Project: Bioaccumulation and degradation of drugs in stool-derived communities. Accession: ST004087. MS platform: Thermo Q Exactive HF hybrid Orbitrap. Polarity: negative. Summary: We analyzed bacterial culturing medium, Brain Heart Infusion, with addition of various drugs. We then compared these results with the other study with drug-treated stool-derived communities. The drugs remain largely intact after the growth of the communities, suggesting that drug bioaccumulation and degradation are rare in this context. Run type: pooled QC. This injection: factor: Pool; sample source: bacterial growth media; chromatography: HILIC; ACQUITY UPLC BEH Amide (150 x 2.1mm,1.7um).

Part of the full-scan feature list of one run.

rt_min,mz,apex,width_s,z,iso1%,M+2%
0.42,297.1344,2.7e5,2,-,-,-
0.42,301.1658,2.6e5,2,-,-,-
0.42,331.1763,2.6e5,2,-,-,-
0.42,313.1659,2.5e5,2,-,-,-
0.42,407.1926,2.5e5,3,-,-,-
0.42,341.1605,2.4e5,2,-,-,-
0.42,313.1294,2.4e5,2,-,-,-
0.42,341.2697,2.4e5,1,-,-,-
0.42,419.2288,2.4e5,2,-,-,-
0.42,239.0146,2.3e5,3,-,-,-
0.42,343.2125,2.3e5,2,-,-,-
0.42,375.2028,2.3e5,2,-,-,-
0.42,111.0443,2.3e5,2,-,-,-
0.42,269.1030,2.2e5,3,-,-,-
0.42,417.1770,2.2e5,2,-,-,-
0.42,371.1714,2.1e5,2,-,-,-
0.42,237.0353,2.1e5,2,-,-,-
0.42,315.1814,2.1e5,2,-,-,-
0.42,361.1871,2.0e5,1,-,-,-
0.42,373.1504,2.0e5,2,-,-,-
0.42,433.2080,2.0e5,2,-,-,-
0.42,477.2347,2.0e5,2,-,-,-
0.42,343.1398,2.0e5,2,-,-,-
0.42,287.0325,2.0e5,5,-,-,-
0.42,319.0387,2.0e5,4,-,-,-
0.42,415.1975,2.0e5,2,-,-,-
0.42,435.2240,2.0e5,2,-,-,-
0.42,301.0118,2.0e5,5,-,-,-
0.42,357.2285,1.9e5,2,-,-,-
0.42,323.0138,1.8e5,6,-,-,-
0.42,171.0067,1.8e5,4,-,-,-
0.42,299.2228,1.8e5,2,-,-,-
0.42,321.0180,1.7e5,6,-,-,-
0.42,333.0181,1.7e5,5,-,-,-
0.42,271.0212,1.7e5,3,-,-,-
0.42,211.0972,1.6e5,2,-,-,-
0.42,283.0212,1.6e5,4,-,-,-
0.42,365.0243,1.6e5,4,-,-,-
0.42,315.1087,1.6e5,4,-,-,-
0.42,333.1193,1.5e5,5,-,-,-
0.42,349.1505,1.5e5,2,-,-,-
0.42,403.1610,1.4e5,2,-,-,-
0.42,351.0090,1.4e5,5,-,-,-
0.42,351.0451,1.3e5,3,-,-,-
0.42,325.1657,1.3e5,2,-,-,-
0.42,329.1973,1.2e5,2,-,-,-
0.42,382.1423,1.3e6,2,1,17,-
0.42,204.0662,1.1e6,2,-,-,-
0.42,199.0972,1.0e6,2,-,-,-
0.42,149.0237,9.8e5,2,-,-,-
0.42,257.1031,9.6e5,2,-,-,-
0.42,123.0079,9.1e5,2,-,-,-
0.42,459.2802,8.6e5,2,1,33,-
0.42,164.0347,8.3e5,2,-,-,-
0.42,289.1294,8.3e5,2,-,-,-
0.42,144.9910,8.1e5,2,-,-,-
0.42,176.9974,7.5e5,2,-,-,-
0.42,243.1600,7.2e5,2,-,-,-
0.42,317.1606,6.5e5,2,-,-,-
0.42,209.0038,6.3e5,2,-,-,-
0.42,277.1844,6.1e5,2,-,-,-
0.42,223.0196,6.0e5,2,-,-,-
0.42,257.1392,5.8e5,2,-,-,-
0.42,229.1443,5.6e5,2,-,-,-
0.42,181.0501,5.4e5,2,-,-,-
0.42,255.0874,5.2e5,2,-,-,-
0.42,291.2001,5.1e5,2,-,-,-
0.42,227.0922,5.0e5,2,-,-,-
0.42,173.0926,4.9e5,1,-,-,-
0.42,333.1557,4.4e5,2,-,-,-
0.42,191.0133,4.1e5,2,-,-,-
0.42,92.9948,4.1e5,2,-,-,-
0.42,331.1402,4.1e5,2,-,-,-
0.42,128.9961,3.9e5,2,-,-,-
0.42,299.1613,3.7e5,2,-,-,-
0.42,303.1086,3.3e5,2,-,-,-
0.42,205.0289,3.2e5,1,-,-,-
0.42,257.1758,3.2e5,2,-,-,-
0.42,305.1243,3.0e5,2,-,-,-
0.42,305.2156,2.5e5,2,-,-,-
0.42,354.2400,2.4e5,2,-,-,-
0.42,219.0084,2.3e5,2,-,-,-
0.42,335.1347,2.3e5,2,-,-,-
0.42,259.1550,2.3e5,2,-,-,-
0.42,204.9927,2.3e5,3,-,-,-
0.42,387.2026,2.1e5,3,-,-,-
0.42,226.9946,2.1e5,6,-,-,-
0.42,313.0318,2.1e5,3,-,-,-
0.42,331.0222,2.1e5,3,-,-,-
0.42,513.2299,2.0e5,2,-,-,-
0.42,321.1554,2.0e5,2,-,-,-
0.42,299.0161,2.0e5,3,-,-,-
0.42,315.0275,2.0e5,3,-,-,-
0.42,281.0253,1.7e5,3,-,-,-
0.42,319.2312,1.6e5,3,-,-,-
0.42,251.0146,1.6e5,3,-,-,-
0.42,319.0023,1.6e5,2,-,-,-
0.42,303.0273,1.5e5,2,-,-,-
0.42,269.0055,1.5e5,4,-,-,-
0.42,236.9990,1.5e5,3,-,-,-
0.42,257.0055,1.4e5,3,-,-,-
0.42,267.0098,1.4e5,3,-,-,-
0.42,359.1348,1.4e5,2,-,-,-
0.42,363.0286,1.3e5,4,-,-,-
0.43,229.0981,9.7e5,4,-,-,-
0.43,79.9563,7.4e5,2,-,-,-
0.43,235.9260,6.8e5,2,-,-,-
0.43,186.0403,6.6e5,2,-,-,-
0.43,135.9702,6.1e5,8,-,-,-
0.43,174.0555,6.0e5,2,-,-,-
0.43,153.0220,5.7e5,2,-,-,-
0.43,191.0192,5.5e5,2,-,-,-
0.43,249.1531,5.4e5,2,-,-,-
0.43,217.0175,5.3e5,2,-,-,-
0.43,215.0381,4.7e5,2,-,-,-
0.43,226.0178,4.6e5,2,-,-,-
0.43,428.1864,4.5e5,2,-,-,-
0.43,224.9353,4.0e5,2,-,-,-
0.43,172.9908,3.7e5,2,-,-,-
0.43,201.0223,3.3e5,3,-,-,-
0.43,299.9191,3.3e5,2,-,-,-
0.43,179.0344,3.1e5,2,-,-,-
0.43,243.0875,3.0e5,2,-,-,-
0.43,230.9459,2.8e5,2,-,-,-
0.43,391.1979,2.8e5,3,-,-,-
0.43,379.1975,2.6e5,2,-,-,-
0.43,249.9850,2.6e5,2,-,-,-
0.43,311.1688,2.5e5,2,-,-,-
0.43,230.0127,2.4e5,2,-,-,-
0.43,377.1822,2.3e5,2,-,-,-
0.43,363.2027,2.1e5,2,-,-,-
0.43,188.0019,2.0e5,2,-,-,-
0.43,239.9971,1.5e5,2,-,-,-
0.43,212.0020,1.5e5,2,-,-,-
0.43,325.1843,1.4e5,4,-,-,-
0.44,167.0457,2.3e5,2,-,-,-
0.44,96.9592,2.1e5,9,-,-,-
0.44,336.8591,1.9e5,3,-,-,-
0.44,252.9483,1.6e5,3,-,-,-
0.44,144.9426,1.5e5,6,-,-,-
0.44,181.0977,1.1e6,7,-,-,-
0.44,358.1498,9.9e5,2,-,-,-
0.44,128.9479,5.8e5,2,-,-,-
0.44,213.0701,5.1e5,4,-,-,-
0.44,175.0607,4.4e5,3,-,-,-
0.44,372.1146,2.3e5,3,-,-,-
0.44,399.1321,1.6e5,4,-,-,-
0.45,307.1526,1.4e6,2,1,10,-
0.45,130.9434,7.0e5,3,-,-,-
0.45,280.1335,6.2e5,2,-,-,-
0.45,255.8222,4.6e5,3,-,-,-
0.45,257.8192,4.4e5,3,-,-,-
0.45,242.0129,4.1e5,3,-,-,-
0.45,173.9256,3.9e5,3,-,-,-
0.45,93.0450,2.4e5,2,-,-,-
0.45,245.1537,2.3e5,2,-,-,-
0.45,248.9218,2.1e5,3,-,-,-
0.45,282.1306,2.1e5,2,-,-,-
0.45,99.9249,2.0e5,8,-,-,-
0.45,259.8163,1.5e5,2,-,-,-
0.45,61.0397,1.3e5,2,-,-,-
0.45,116.9200,1.3e5,13,-,-,-
0.46,328.1184,6.2e5,2,1,20,34
0.46,187.8605,4.6e5,3,-,-,-
0.46,129.0185,3.0e5,3,-,-,-
0.46,197.8076,2.8e5,3,-,-,-
0.46,195.8106,2.0e5,3,-,-,-
0.46,151.0507,1.9e5,7,-,-,-
0.46,277.0621,1.6e5,2,-,-,-
0.46,102.9560,1.6e5,4,-,-,-
0.46,136.9090,1.6e5,3,-,-,-
0.46,94.9941,1.1e6,4,-,-,-
0.46,160.8413,6.8e5,3,-,-,-
0.46,421.1870,3.8e5,2,-,-,-
0.46,166.0867,3.8e5,3,-,-,-
0.46,146.9653,2.7e5,3,-,-,-
0.46,189.8576,2.4e5,3,-,-,-
0.46,180.8991,2.4e5,3,-,-,-
0.46,167.9311,2.4e5,3,-,-,-
0.46,225.0614,2.3e5,4,-,-,-
0.46,164.8355,1.9e5,3,-,-,-
0.46,199.1084,1.8e5,5,-,-,-
0.46,117.9279,1.8e5,4,-,-,-
0.46,221.9027,1.3e5,3,-,-,-
0.46,119.9462,1.3e5,2,-,-,-
0.46,202.9285,1.3e5,2,-,-,-
0.46,129.9750,1.2e5,2,-,-,-
0.47,231.0885,9.8e5,4,1,12,-
0.47,162.8384,6.3e5,3,-,-,-
0.47,71.0129,6.0e5,2,-,-,-
0.47,140.9854,3.2e5,3,-,-,-
0.47,215.0326,2.6e5,3,-,-,-
0.47,263.1136,2.5e5,5,-,-,-
0.47,240.9107,2.2e5,3,-,-,-
0.47,204.0275,1.7e5,2,-,-,-
0.47,159.0115,1.5e5,5,-,-,-
0.47,264.0185,1.4e5,3,-,-,-
0.47,92.0497,1.3e5,2,-,-,-
0.48,156.1023,1.2e6,1,-,-,-
0.48,289.1295,9.6e5,2,1,13,-
0.48,259.1188,8.6e5,3,1,14,-
0.48,184.1338,8.5e5,2,-,-,-
0.48,222.1134,6.1e5,2,-,-,-
0.48,189.0401,4.7e5,3,-,-,-
0.48,256.1919,3.7e5,2,-,-,-
0.48,173.1177,3.4e5,2,-,-,-
0.48,198.1495,3.4e5,2,-,-,-
0.48,141.0550,3.0e5,2,-,-,-
0.48,291.1056,2.0e5,2,-,-,-
0.48,283.1189,1.9e5,3,-,-,-
0.48,137.0349,1.6e5,12,-,-,-
0.48,210.1132,1.6e5,4,-,-,-
0.48,217.0294,1.4e5,4,-,-,-
0.48,240.1241,1.3e5,3,-,-,-
0.49,214.1082,1.5e6,2,-,-,-
0.49,208.0976,1.2e6,2,-,-,-
0.49,273.1345,9.8e5,3,-,-,-
0.49,172.0796,9.5e5,2,-,-,-
0.49,173.0813,8.7e5,2,1,10,-
0.49,229.1444,6.9e5,3,-,-,-
0.49,276.1242,6.6e5,2,1,18,-
0.49,217.1079,4.2e5,6,-,-,-
0.49,112.0396,4.1e5,2,-,-,-
0.49,183.0658,4.0e5,4,-,-,-
0.49,152.0710,3.4e5,2,-,-,-
0.49,194.0819,2.9e5,3,-,-,-
0.49,170.1181,2.8e5,2,-,-,-
0.49,262.1086,2.4e5,2,-,-,-
0.49,229.9371,2.0e5,8,-,-,-
0.49,231.1235,1.9e5,3,-,-,-
0.49,132.8671,1.8e5,8,-,-,-
0.49,181.0866,1.7e5,3,-,-,-
0.49,284.1139,1.5e5,2,-,-,-
0.49,159.1020,1.2e6,3,1,10,-
0.49,145.0863,1.1e6,3,-,-,-
0.49,138.0553,9.5e5,3,-,-,-
0.49,313.1770,7.1e5,3,1,15,-
0.49,169.0501,6.8e5,3,-,-,-
0.49,226.1083,5.9e5,4,1,15,-
0.49,125.0600,5.9e5,3,-,-,-
0.49,213.0767,4.3e5,5,-,-,-
0.49,260.0962,4.0e5,2,-,-,-
0.49,158.0639,2.7e5,2,-,-,-
0.49,153.0550,2.2e5,3,-,-,-
0.49,225.0767,2.1e5,3,-,-,-
0.49,141.0914,1.6e5,3,-,-,-
0.49,285.0708,1.3e5,2,-,-,-
0.50,115.0392,7.7e5,3,-,-,-
0.50,169.0865,4.1e5,4,-,-,-
0.50,256.0981,1.9e5,3,-,-,-
0.50,212.1289,1.6e5,3,-,-,-
0.50,206.0642,1.5e5,2,-,-,-
0.50,332.1353,1.3e5,3,-,-,-
0.51,299.1613,1.2e6,3,1,14,-
0.51,214.1446,8.0e5,3,-,-,-
0.51,157.0500,6.9e5,4,-,-,-
0.51,268.0805,6.3e5,3,-,-,-
0.51,154.0503,2.2e5,6,-,-,-
0.51,258.0515,1.8e5,2,-,-,-
0.51,239.1400,1.0e6,4,1,11,-
0.51,401.1934,4.3e5,3,-,-,-
0.51,212.0925,4.3e5,5,-,-,-
0.51,341.0209,4.3e5,3,1,22,-
0.51,203.0921,4.1e5,5,-,-,-
0.51,283.0758,3.7e5,2,-,-,-
0.51,139.0757,2.9e5,4,-,-,-
0.51,299.9191,2.9e5,10,-,-,-
0.51,128.1073,2.5e5,4,-,-,-
0.51,300.0180,2.5e5,3,-,-,-
0.51,157.0864,2.4e5,4,-,-,-
0.51,111.0807,1.9e5,2,-,-,-
0.51,423.1755,1.5e5,2,-,-,-
0.51,167.0708,1.4e5,6,-,-,-
0.51,387.1778,1.3e5,3,-,-,-
0.52,98.0239,1.4e6,2,-,-,-
0.52,229.1080,1.2e6,3,1,11,-
0.52,215.1287,6.9e5,2,-,-,-
0.52,262.1450,5.6e5,3,1,17,-
0.52,401.2297,4.7e5,2,-,-,-
0.52,201.0402,3.2e5,3,-,-,-
0.52,273.0170,2.8e5,23,-,-,-
0.52,242.0822,1.6e5,3,-,-,-
0.52,311.1691,1.5e5,8,-,-,-
0.52,315.1815,1.3e5,4,-,-,-
0.52,285.1710,1.2e5,3,-,-,-
0.53,172.0609,9.7e5,2,-,-,-
0.53,162.0554,9.6e5,2,-,-,-
0.53,197.0452,5.7e5,7,-,-,-
0.53,153.0220,5.4e5,2,-,-,-
0.53,314.1226,2.6e5,2,-,-,-
0.53,138.0189,2.5e5,3,-,-,-
0.53,182.1181,2.3e5,3,-,-,-
0.53,256.1193,1.9e5,3,-,-,-
0.53,387.2145,1.9e5,2,-,-,-
0.53,83.0493,1.8e5,5,-,-,-
0.53,248.0928,1.7e5,4,-,-,-
0.53,268.1170,1.5e5,2,-,-,-
0.53,237.1243,1.4e5,4,-,-,-
0.53,205.0089,1.3e5,23,-,-,-
0.54,128.9479,9.5e5,2,-,-,-
0.54,343.0493,9.4e5,2,-,-,-
0.54,285.1458,6.3e5,6,1,18,-
0.54,194.9965,4.2e5,2,-,-,-
0.54,199.0582,3.5e5,2,-,-,-
0.54,370.0680,3.4e5,2,-,-,-
0.54,119.9753,2.5e5,2,-,-,-
0.54,269.1872,2.3e5,3,-,-,-
0.54,231.1600,2.2e5,3,-,-,-
0.54,301.2021,2.1e5,2,-,-,-
0.54,213.9935,2.1e5,3,-,-,-
0.54,248.1291,2.1e5,3,-,-,-
0.54,271.0823,2.0e5,3,-,-,-
0.54,216.0875,1.9e5,5,-,-,-
0.54,168.1024,1.7e5,5,-,-,-
0.54,269.0603,1.6e5,3,-,-,-
0.54,194.0455,1.6e5,7,-,-,-
0.54,250.1197,1.5e5,4,-,-,-
0.54,267.1353,1.5e5,3,-,-,-
0.54,272.1141,1.4e5,4,-,-,-
0.54,181.0613,1.3e5,5,-,-,-
0.54,225.1243,6.9e5,4,1,15,-
0.54,163.0395,5.0e5,2,-,-,-
0.54,255.1715,5.0e5,5,-,-,-
0.54,253.0025,4.8e5,2,-,-,-
0.54,259.1915,4.3e5,2,-,-,-
0.54,244.0979,3.8e5,4,-,-,-
0.54,177.0399,3.8e5,5,-,-,-
0.54,224.0926,3.8e5,7,-,-,-
0.54,391.0344,3.2e5,2,-,-,-
0.54,178.0505,2.8e5,6,-,-,-
0.54,273.0982,2.8e5,4,-,-,-
0.54,229.0718,2.6e5,3,-,-,-
0.54,230.9960,2.6e5,4,-,-,-
0.54,275.1502,2.4e5,3,-,-,-
0.54,292.1192,2.3e5,5,-,-,-
0.54,396.2139,2.2e5,2,-,-,-
0.54,130.0325,2.2e5,4,-,-,-
0.54,297.1455,2.0e5,4,-,-,-
0.54,232.1011,1.9e5,4,-,-,-
0.54,254.1031,1.8e5,5,-,-,-
0.54,327.0053,1.8e5,4,-,-,-
0.54,271.9995,1.5e5,3,-,-,-
0.54,211.0608,1.3e5,7,-,-,-
0.54,179.0708,1.2e5,3,-,-,-
0.54,114.0916,1.2e5,4,-,-,-
0.55,129.0184,8.2e5,1,-,-,-
0.55,190.0869,6.6e5,6,-,-,-
0.55,354.2400,6.6e5,3,1,22,-
0.55,93.0337,3.9e5,3,-,-,-
0.55,124.0396,3.8e5,4,-,-,-
0.55,214.0721,3.8e5,7,-,-,-
0.55,152.0347,3.5e5,2,-,-,-
0.55,273.1709,3.0e5,2,-,-,-
0.55,233.1032,2.2e5,5,-,-,-
0.55,227.0534,2.1e5,3,-,-,-
0.55,253.1194,1.9e5,3,-,-,-
0.55,291.1451,1.7e5,6,-,-,-
0.55,464.1627,1.6e5,3,-,-,-
0.55,283.0213,1.6e5,7,-,-,-
0.55,261.1344,1.4e5,6,-,-,-
0.55,241.1192,1.3e5,12,-,-,-
0.56,238.1084,8.5e5,6,1,14,-
0.56,271.1301,5.9e5,7,1,16,40
0.56,138.0553,4.1e5,2,-,-,-
0.56,283.1300,3.7e5,4,-,-,-
0.56,512.1477,2.9e5,2,-,-,-
0.56,340.2242,2.0e5,5,-,-,-
0.56,203.1285,1.8e5,4,-,-,-
0.56,299.1976,1.8e5,4,-,-,-
0.56,153.0663,1.4e6,5,-,-,-
0.56,188.8969,3.1e5,3,-,-,-
0.56,329.2335,2.5e5,3,-,-,-
0.56,190.8941,2.3e5,3,-,-,-
0.56,355.1286,1.7e5,4,-,-,-
0.57,126.0188,6.9e5,2,-,-,-
0.57,322.1773,1.3e5,5,-,-,-
0.58,173.0814,1.5e6,3,1,12,-
0.58,118.0582,1.4e6,2,-,-,-
0.58,95.0242,8.7e5,4,-,-,-
0.58,330.1350,4.4e5,2,1,31,-
0.58,250.1085,4.2e5,3,-,-,-
0.58,153.0299,6.2e5,2,-,-,-
0.58,242.0129,4.1e5,5,-,-,-
0.58,216.9803,4.0e5,5,-,-,-
0.58,143.0514,1.6e5,3,-,-,-
0.58,109.0399,1.6e5,5,-,-,-
0.58,220.9468,1.6e5,3,-,-,-
0.58,167.9311,1.3e5,3,-,-,-
0.59,187.0607,1.0e6,4,-,-,-
0.59,228.1240,7.1e5,5,-,-,-
0.59,285.1821,5.6e5,5,-,-,-
0.59,167.0344,4.4e5,5,-,-,-
0.59,275.1403,3.7e5,5,-,-,-
0.59,185.0424,3.1e5,4,-,-,-
0.59,309.1458,2.7e5,5,-,-,-
0.59,421.1870,2.6e5,2,-,-,-
0.59,269.1143,2.1e5,8,-,-,-
0.59,231.0144,1.6e5,3,-,-,-
0.59,321.1458,1.3e5,5,-,-,-
0.60,205.0728,3.8e5,3,-,-,-
